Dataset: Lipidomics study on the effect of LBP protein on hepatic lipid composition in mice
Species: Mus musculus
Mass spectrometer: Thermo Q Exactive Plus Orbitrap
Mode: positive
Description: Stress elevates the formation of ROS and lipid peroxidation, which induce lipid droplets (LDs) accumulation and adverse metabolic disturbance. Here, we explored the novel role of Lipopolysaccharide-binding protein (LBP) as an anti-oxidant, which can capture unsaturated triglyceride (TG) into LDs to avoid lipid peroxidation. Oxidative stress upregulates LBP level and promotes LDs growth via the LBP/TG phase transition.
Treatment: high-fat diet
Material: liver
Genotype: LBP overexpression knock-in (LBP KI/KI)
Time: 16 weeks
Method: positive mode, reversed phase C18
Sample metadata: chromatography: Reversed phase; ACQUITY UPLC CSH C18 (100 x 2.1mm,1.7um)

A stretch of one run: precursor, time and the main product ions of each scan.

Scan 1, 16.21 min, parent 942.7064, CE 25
942.7070,68
89.1162,13
88.1130,100

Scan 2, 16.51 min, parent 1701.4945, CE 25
601.5227,23
599.5058,29
575.5054,100
573.4905,49
549.4888,27
547.4762,7
301.5458,5
263.2386,8
123.1179,5
109.1023,6
95.0864,8
81.0709,7

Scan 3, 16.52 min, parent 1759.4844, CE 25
904.7479,13
903.7434,100
878.7314,10
877.7280,78
623.5040,9
621.4882,8
601.5217,5
597.4883,6

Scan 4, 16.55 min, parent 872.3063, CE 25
852.6710,32
813.7173,28
599.5057,59
575.5024,100
573.4911,31
401.2064,29
379.2196,30
222.9811,25
144.8974,26
77.9951,25

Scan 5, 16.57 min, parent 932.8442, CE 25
914.8365,7
586.5947,25
364.3587,6
264.2696,100

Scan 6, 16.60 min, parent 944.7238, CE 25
944.7228,10
89.1162,10
88.1130,100

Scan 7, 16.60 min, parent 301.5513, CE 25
267.3086,92
266.1855,95
98.1047,100

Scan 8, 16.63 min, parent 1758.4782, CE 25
929.7584,5
928.7463,6
927.7466,6
903.7444,100
902.7342,9
901.7268,7
878.7303,4
877.7286,72
647.5030,4
621.4902,7
599.5030,7

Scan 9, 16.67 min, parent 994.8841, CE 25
88.1130,100

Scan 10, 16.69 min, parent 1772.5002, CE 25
930.7641,14
929.7603,80
904.7480,18
903.7444,100
892.7459,10
891.7446,62
866.7289,4
865.7284,29
647.5045,10
621.4875,4
599.5035,8

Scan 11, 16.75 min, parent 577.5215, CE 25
577.5204,100
265.2537,8
239.2380,6
149.1331,3
135.1175,7
123.1176,6
121.1019,6
111.1176,4
109.1020,12
97.1021,9
95.0864,20
85.1021,7
83.0865,13
81.0708,14

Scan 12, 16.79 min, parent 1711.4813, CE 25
880.7465,26
879.7432,100
854.7319,15
853.7279,62
623.5038,5
599.5029,5
597.4874,9
575.5054,5

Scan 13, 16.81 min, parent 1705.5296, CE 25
603.5371,10
602.5245,5
601.5212,45
578.5247,7
577.5209,56
576.5088,11
575.5052,100
551.5054,11
549.4899,22
265.2534,5
263.2379,5
109.1020,5
95.0864,8
81.0708,7

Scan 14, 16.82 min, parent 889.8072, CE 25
861.1082,95
841.5934,96
777.4434,85
631.8317,100
625.5032,85
443.2086,90
364.8739,93
327.6957,90
295.2117,98
282.7202,94
254.7868,84
127.9270,86
103.0784,88
96.0357,88

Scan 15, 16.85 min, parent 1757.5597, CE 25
627.5378,10
603.5370,39
602.5253,10
601.5212,100
577.5213,38
575.5056,39
339.2904,4
265.2535,7
263.2379,6
121.1019,4
109.1020,6
95.0864,8
83.0864,4
81.0708,8

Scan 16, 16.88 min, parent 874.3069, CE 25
600.4979,82
487.3513,97
456.0667,100
154.9682,90

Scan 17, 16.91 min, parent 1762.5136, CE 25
931.7766,10
906.7634,15
905.7592,100
880.7454,9
879.7438,63
649.5194,5
623.5033,7
599.5035,5

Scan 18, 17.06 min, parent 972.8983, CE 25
88.1130,100

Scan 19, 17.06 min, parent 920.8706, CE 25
88.1130,100

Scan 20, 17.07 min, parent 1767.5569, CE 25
908.7786,18
907.7750,100
882.7626,12
881.7596,68
625.5192,15
605.5452,4
604.5412,5
603.5374,10
599.5040,6
577.5209,4

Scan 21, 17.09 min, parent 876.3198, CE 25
577.5234,100
402.2165,61
308.8903,54
294.7884,76

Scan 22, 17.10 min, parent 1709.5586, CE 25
604.5410,6
603.5369,47
578.5247,11
577.5211,100
551.5055,27
265.2535,6
95.0864,5

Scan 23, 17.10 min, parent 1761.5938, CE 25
629.5533,7
605.5528,8
604.5405,11
603.5369,100
601.5219,7
578.5248,6
577.5212,51
575.5058,6
265.2536,8
95.0864,5

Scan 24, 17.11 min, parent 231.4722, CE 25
189.1123,58
175.0970,78
157.0863,40
143.0712,32
115.0172,26
111.0814,100
83.0865,76

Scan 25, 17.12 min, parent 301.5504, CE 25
223.6441,88
213.9036,100
144.8919,92
96.8221,86

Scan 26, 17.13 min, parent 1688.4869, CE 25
881.7596,100
855.7443,10
829.7288,36
605.5446,6
604.5408,6
603.5375,5
599.5038,7
580.5319,5
579.5289,10
578.5242,11
577.5206,10
553.5118,7
552.5090,11
551.5059,10

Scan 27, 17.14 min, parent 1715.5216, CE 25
908.7793,17
907.7756,100
882.7629,13
881.7599,84
856.7480,8
855.7447,52
829.7295,23
625.5197,9
603.5372,6
599.5040,10
577.5215,6
573.4873,5
551.5055,4
100.8617,4

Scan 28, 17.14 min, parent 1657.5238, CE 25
577.5214,67
551.5056,100
239.2374,5

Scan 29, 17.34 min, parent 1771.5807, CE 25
936.8098,7
935.8066,36
910.7944,19
909.7904,100
884.7782,12
883.7753,65
857.7595,9
653.5505,5
627.5352,8
625.5184,4
605.5522,6
599.5034,5

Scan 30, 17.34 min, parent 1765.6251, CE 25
632.5725,5
631.5683,47
606.5558,11
605.5524,100
604.5401,5
603.5370,41
579.5367,40
578.5248,6
577.5209,60
551.5052,8
265.2533,8
109.1020,5
95.0864,8
81.0708,5

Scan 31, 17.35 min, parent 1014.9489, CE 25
102.1285,100

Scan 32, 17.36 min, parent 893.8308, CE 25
592.5327,100
578.5176,85
437.7657,79
238.1285,73
85.1020,80

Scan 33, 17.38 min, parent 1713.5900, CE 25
606.5561,5
605.5526,46
580.5402,10
579.5364,100
578.5242,5
577.5211,45
551.5052,36
239.2378,5
109.1019,4
95.0864,6

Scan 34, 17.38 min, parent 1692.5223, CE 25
857.7583,100
601.5188,8
582.5468,4
581.5429,11
580.5399,13
579.5366,13
573.4866,5
553.5114,6
552.5085,8
551.5053,8

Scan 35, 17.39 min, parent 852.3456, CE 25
720.5745,55
579.5399,100
564.0700,49
168.0331,63

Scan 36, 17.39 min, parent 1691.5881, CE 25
582.5462,14
581.5428,58
580.5398,100
579.5366,66
554.5145,6
553.5118,30
552.5086,57
551.5054,39
239.2377,8
109.1020,5
95.0864,8
85.1021,4
83.0864,5
81.0708,5

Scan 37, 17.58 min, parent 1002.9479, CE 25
88.1130,100

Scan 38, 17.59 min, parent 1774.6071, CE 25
911.8075,100
885.7916,66
634.5880,5
629.5505,6
609.5760,10
608.5714,13
607.5659,14
606.5568,5
601.5206,5
581.5441,8
580.5397,11
579.5345,13
578.5240,6
577.5219,6

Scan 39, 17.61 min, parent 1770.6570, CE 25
634.5876,5
633.5845,46
608.5724,10
607.5682,100
605.5532,42
580.5406,9
579.5369,91
578.5250,5
577.5213,45
109.1020,6
97.1021,5
95.0864,9
83.0864,5
81.0708,5

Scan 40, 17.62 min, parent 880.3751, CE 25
735.2137,56
717.8948,74
606.5576,100
580.5364,72
579.5370,77
361.3160,52
356.8531,65
168.0266,54
115.0092,49

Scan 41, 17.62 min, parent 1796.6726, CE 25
659.5995,15
635.6008,19
634.5881,10
633.5844,100
631.5688,18
607.5688,62
605.5533,21
603.5367,58
580.5397,10
579.5371,79
577.5230,20
575.5029,11
109.1020,8
95.0864,10

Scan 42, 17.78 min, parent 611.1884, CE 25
575.5065,15
419.9970,12
416.0353,10
356.0717,100
355.0713,68
313.2748,14
300.0644,19
299.0616,19
286.0086,15
285.0105,20
240.0964,18
239.0962,31
167.0565,10
91.0583,13

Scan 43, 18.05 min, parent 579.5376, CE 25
579.5359,100
267.2698,4
239.2369,6
227.1039,3
144.8790,1
137.1330,2
123.1177,5
111.1181,4
109.1021,10
97.1020,7
95.0865,17
85.1021,11
83.0864,8
81.0708,10

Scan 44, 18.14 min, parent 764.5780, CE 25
102.1287,100

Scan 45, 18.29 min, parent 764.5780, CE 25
102.1287,100

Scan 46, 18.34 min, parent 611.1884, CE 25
575.5034,11
419.9971,10
374.0832,11
356.0721,100
355.0716,72
313.2761,12
300.0638,18
299.0640,18
286.0119,12
285.0106,20
240.0971,14
239.0959,31
167.0564,10
91.0584,12

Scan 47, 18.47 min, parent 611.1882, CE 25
575.5041,12
419.9963,9
416.0365,9
356.0722,100
355.0710,66
313.2747,9
300.0623,21
299.0620,20
286.0119,16
285.0095,21
240.0975,17
239.0970,28
167.0568,13
91.0582,12

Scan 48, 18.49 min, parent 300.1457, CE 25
300.1455,100
265.2166,2
265.1836,1
169.1225,1
133.0862,1
95.0860,1
89.0603,1
75.0382,1
75.0342,1

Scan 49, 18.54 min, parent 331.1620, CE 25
226.7576,6
102.1286,100

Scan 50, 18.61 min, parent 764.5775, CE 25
102.1287,100

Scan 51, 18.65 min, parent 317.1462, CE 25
229.0532,5
102.1286,100
88.1130,16

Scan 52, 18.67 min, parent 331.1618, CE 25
226.7541,5
102.1286,100

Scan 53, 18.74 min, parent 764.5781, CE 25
102.1286,100

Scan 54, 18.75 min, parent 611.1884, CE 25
575.5021,18
419.9990,11
374.0821,11
356.0715,100
355.0720,70
313.2750,14
300.0633,23
299.0623,27
286.0105,15
285.0117,26
240.0963,18
239.0961,33
167.0565,13
91.0583,13

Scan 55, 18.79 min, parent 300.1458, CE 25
300.1455,100
283.1920,1
265.2165,1
265.1815,2
245.9901,1
229.0161,1
168.0467,1
133.0866,1
109.1018,1
89.0603,2
83.0867,1
81.0708,2
75.0345,2

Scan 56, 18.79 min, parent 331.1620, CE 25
313.2760,5
102.1286,100

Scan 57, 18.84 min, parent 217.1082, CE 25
217.1071,100
199.0970,8
173.0817,72
161.0812,5
155.0710,67
143.0709,17
133.1016,5
129.0553,14
121.1016,5
111.0449,39
101.0603,5
89.0602,6
83.0498,5
80.9489,13

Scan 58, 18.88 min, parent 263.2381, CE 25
263.2375,100
245.2276,59
178.9580,15
177.9570,13
175.1492,11
161.1338,11
149.1336,12
147.1176,12
133.1020,17
121.1020,13
109.1024,15
107.0864,12
95.0862,25
81.0708,23

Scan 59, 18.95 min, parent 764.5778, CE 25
102.1286,100

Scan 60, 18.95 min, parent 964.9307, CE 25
102.1286,100
85.1021,4

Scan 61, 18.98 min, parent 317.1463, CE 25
102.1286,100
88.1131,19

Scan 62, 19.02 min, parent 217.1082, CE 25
217.1071,100
199.0975,10
173.0817,73
155.0710,66
147.1176,5
143.0712,18
133.1016,5
129.0554,15
125.0602,5
111.0449,30
101.0602,6
89.0605,6
83.0499,5
80.9488,15

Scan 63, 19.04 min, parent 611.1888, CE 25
575.5070,15
420.0002,11
416.0368,10
373.0824,10
356.0721,100
355.0709,61
300.0628,19
299.0627,23
286.0101,15
285.0117,17
240.0970,16
239.0961,28
167.0565,11
91.0585,16

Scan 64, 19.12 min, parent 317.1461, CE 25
102.1286,100
88.1129,18

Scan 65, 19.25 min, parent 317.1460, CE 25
102.1286,100
88.1130,18

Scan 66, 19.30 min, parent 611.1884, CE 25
575.5021,18
419.9976,9
416.0390,9
356.0719,100
355.0708,68
313.2761,9
300.0641,17
299.0631,22
286.0103,13
285.0121,21
240.0955,15
239.0959,27
167.0565,14
91.0585,15

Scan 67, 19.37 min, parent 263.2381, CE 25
263.2375,100
245.2275,57
178.9575,19
163.1489,11
149.1332,11
147.1178,11
135.1173,13
133.1021,16
123.1178,14
121.1021,13
109.1023,19
107.0866,10
95.0863,22
81.0712,19

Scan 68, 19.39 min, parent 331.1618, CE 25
313.2767,5
102.1286,100
98.9851,4

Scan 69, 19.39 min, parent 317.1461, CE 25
102.1286,100
88.1130,18

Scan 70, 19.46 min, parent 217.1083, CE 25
217.1072,100
199.0969,11
173.0816,71
161.0818,4
155.0710,65
147.1172,6
143.0709,16
133.1019,6
129.0553,13
111.0449,32
101.0604,6
90.9773,6
89.0602,6
80.9489,19

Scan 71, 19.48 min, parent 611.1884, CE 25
575.5062,10
419.9969,8
416.0419,9
356.0722,100
355.0707,58
313.2744,11
300.0637,22
299.0627,25
286.0113,12
285.0112,18
240.0970,13
239.0958,26
167.0570,9
91.0582,12

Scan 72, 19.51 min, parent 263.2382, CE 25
263.2372,100
245.2276,49
178.9577,19
163.1492,10
161.1335,12
149.1336,11
147.1178,11
135.1177,12
123.1177,13
121.1016,19
109.1019,17
107.0865,11
95.0866,21
81.0708,16

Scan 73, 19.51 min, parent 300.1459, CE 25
300.1455,100
265.2155,1
265.1778,1
133.0861,2
123.8619,1
112.0234,1
106.0657,1
95.0863,1
89.0604,2
80.9485,2
75.0384,1
75.0344,1

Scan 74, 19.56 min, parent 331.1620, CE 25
102.1286,100

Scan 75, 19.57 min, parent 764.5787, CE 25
102.1286,100

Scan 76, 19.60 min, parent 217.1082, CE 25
217.1073,100
199.0968,9
173.0817,72
161.0813,5
155.0710,64
143.0708,18
135.1177,6
133.1018,5
129.0554,16
111.0449,32
101.0601,6
90.9772,6
89.0605,6
80.9489,18

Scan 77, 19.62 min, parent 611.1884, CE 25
575.5045,13
419.9968,12
416.0425,9
374.0803,11
356.0720,100
355.0709,66
313.2739,9
300.0638,16
299.0633,20
286.0106,16
285.0110,22
240.0975,18
239.0964,30
91.0582,16

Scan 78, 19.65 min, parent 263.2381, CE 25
263.2372,100
245.2274,58
178.9576,15
177.9571,13
175.1488,10
161.1329,10
147.1174,12
135.1172,12
133.1018,13
123.1177,12
121.1019,11
109.1019,19
95.0862,25
81.0709,25

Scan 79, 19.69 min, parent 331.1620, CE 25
226.7564,6
102.1286,100

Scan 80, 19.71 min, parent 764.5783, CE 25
102.1286,100

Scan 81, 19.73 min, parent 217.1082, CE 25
217.1071,100
199.0967,10
173.0818,71
161.1327,6
161.0815,5
155.0710,65
143.0707,16
129.0553,15
111.0449,36
101.0604,6
90.9776,10
89.0604,8
83.0498,5
80.9488,23

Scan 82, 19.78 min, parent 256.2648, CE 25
256.2641,100
238.1836,1
121.1018,1
113.9645,2
110.9384,1
102.0918,1
88.0765,2

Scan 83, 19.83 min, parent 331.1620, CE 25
102.1287,100

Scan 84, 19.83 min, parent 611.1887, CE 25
575.5046,11
419.9964,7
374.0826,9
356.0724,100
355.0714,65
313.2751,9
300.0629,18
299.0642,19
286.0100,17
285.0108,21
240.0968,19
239.0957,24
167.0560,11
91.0585,14

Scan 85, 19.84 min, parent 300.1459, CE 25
300.1456,100
265.2165,1
247.1675,1
133.0859,1
95.0868,1
90.0029,1
89.0606,2
85.1023,1
80.9485,2
75.0385,1
75.0344,1

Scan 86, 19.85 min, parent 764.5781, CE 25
102.1286,100

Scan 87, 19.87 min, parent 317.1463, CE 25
102.1286,100
88.1130,18

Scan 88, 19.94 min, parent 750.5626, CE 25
88.1130,100

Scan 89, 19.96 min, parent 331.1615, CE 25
102.1285,100

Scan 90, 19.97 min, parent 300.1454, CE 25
300.1451,100
265.1780,1
247.1694,1
143.9181,1
133.0862,2
110.9287,1
106.0658,1
89.0608,2
81.0706,1
80.9485,2
75.0382,1
75.0343,1

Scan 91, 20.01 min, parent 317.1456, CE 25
102.1285,100
88.1130,18
